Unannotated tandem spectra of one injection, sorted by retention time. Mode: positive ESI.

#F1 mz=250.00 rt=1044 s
55.055 10
57.070 10
67.054 8
69.070 8
69.992 81
70.029 31
79.059 7
81.077 11
91.059 12
95.090 12
109.101 9
113.034 100
149.023 14
156.040 8
182.056 48
200.066 62
244.093 91
245.096 9

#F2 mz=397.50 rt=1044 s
55.054 14
57.070 17
59.061 100
67.054 13
69.070 11
71.086 10
79.059 13
81.077 13
89.066 22
91.059 21
95.090 12
105.071 12
109.101 10
117.070 9
133.086 13
133.101 12
173.132 11
187.112 13

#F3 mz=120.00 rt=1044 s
50.015 24
53.002 24
53.039 33
55.054 92
58.065 56
59.049 97
59.073 42
65.039 100
67.054 64
69.070 32
79.059 52
81.077 40
91.059 87
95.053 33
98.987 47
100.079 52
105.071 34
118.086 36

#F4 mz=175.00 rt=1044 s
55.054 29
63.023 38
65.039 79
69.070 30
79.059 36
81.077 32
91.059 40
95.053 29
95.090 29
105.071 29
107.087 26
121.028 54
121.039 35
131.085 32
133.028 25
135.044 36
149.023 100
163.039 62

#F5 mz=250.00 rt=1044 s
55.054 10
57.070 10
67.054 8
69.070 9
69.992 82
70.029 32
79.059 8
81.077 10
91.059 13
95.090 13
109.101 10
113.034 100
149.023 13
156.040 9
182.056 49
200.066 64
244.092 94
245.096 10

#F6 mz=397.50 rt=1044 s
55.054 14
57.070 18
59.061 100
67.054 14
69.070 10
71.086 10
79.059 14
81.077 15
89.066 23
91.059 22
95.090 13
105.071 12
109.101 9
128.062 11
133.086 15
133.101 11
173.132 10
187.112 38

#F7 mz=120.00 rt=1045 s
50.015 28
53.039 31
55.054 90
58.065 62
59.049 100
59.073 51
65.039 100
67.054 68
69.070 33
79.059 54
81.077 46
91.059 85
95.053 32
98.987 38
100.079 42
105.046 26
105.071 36
118.086 36

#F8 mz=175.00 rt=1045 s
55.054 28
63.023 39
65.039 81
69.070 27
79.059 37
81.077 32
91.059 42
95.053 28
95.090 28
105.071 27
107.087 25
121.028 54
121.039 30
131.085 27
135.044 33
138.993 29
149.023 100
163.039 61

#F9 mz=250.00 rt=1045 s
55.054 9
57.070 9
65.039 8
67.054 8
69.070 8
69.992 80
70.029 32
81.077 11
91.059 12
95.090 13
109.101 10
113.034 100
149.023 14
156.040 9
182.056 50
200.066 67
244.093 99
245.096 10

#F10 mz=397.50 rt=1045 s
55.054 16
57.070 17
59.061 100
67.054 14
69.070 11
71.086 9
79.059 15
81.077 13
89.066 22
91.059 24
95.090 13
105.071 12
109.101 10
117.070 11
128.062 16
133.086 14
187.112 63
269.190 9

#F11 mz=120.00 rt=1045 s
50.015 27
53.039 34
55.054 94
58.029 26
58.065 60
59.049 94
59.073 45
65.039 100
67.054 69
69.070 35
79.059 64
81.077 46
91.059 83
95.053 36
98.987 35
100.079 53
105.071 33
118.086 34

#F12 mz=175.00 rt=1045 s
55.054 30
63.023 43
65.039 84
69.070 26
79.059 36
81.077 34
91.059 42
95.053 34
95.090 29
105.071 30
107.087 26
121.028 54
121.039 32
133.028 28
135.044 37
138.993 29
149.023 100
163.039 68

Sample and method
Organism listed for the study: Air samples (PM2.5)
MS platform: Q Exactive HF-X
Material: PM2.5 air particulate
Extract: water (water-soluble organic compounds)
Dataset: MCOH LC-Orbitrap HRMS ESI+ WSOC Dataset
